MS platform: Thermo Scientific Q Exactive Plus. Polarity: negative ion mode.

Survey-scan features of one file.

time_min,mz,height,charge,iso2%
12.73,129.976,1.9e5,-,-
12.73,550.108,1.7e5,-,-
12.73,192.929,1.3e5,-,-
12.73,379.211,1.2e5,1,-
12.73,502.355,1.2e5,-,-
12.73,283.192,1.2e5,-,-
12.73,180.974,1.0e5,-,-
12.73,80.012,9.7e4,-,-
12.73,319.205,9.6e5,1,28
12.73,363.218,7.1e5,-,-
12.73,368.245,6.1e5,1,-
12.73,381.226,4.4e5,1,-
12.73,511.097,3.7e5,1,-
12.73,389.291,2.3e5,-,-
12.73,497.104,1.8e5,-,-
12.73,420.237,1.7e5,-,-
12.73,384.276,1.5e5,-,-
12.73,424.157,1.2e5,-,-
12.73,248.961,1.2e5,-,-
12.73,346.224,1.1e5,-,-
12.75,495.334,6.4e5,1,-
12.75,481.354,6.2e5,1,-
12.75,499.311,2.9e5,1,-
12.75,293.176,2.8e5,1,-
12.75,307.192,1.7e5,-,-
12.75,416.302,1.4e5,-,-
12.75,285.208,1.3e5,-,-
12.75,345.032,9.9e4,-,-
12.75,339.255,9.5e4,-,-
12.76,489.131,1.1e6,1,-
12.76,545.121,5.7e5,1,11
12.76,271.138,4.6e5,-,-
12.76,522.327,3.6e5,1,-
12.76,535.275,2.9e5,1,-
12.76,528.142,2.8e5,-,-
12.76,224.093,1.9e5,-,-
12.76,411.335,1.6e5,-,-
12.76,527.342,1.4e5,1,-
12.76,506.121,1.3e5,-,-
12.76,360.259,9.4e4,-,-
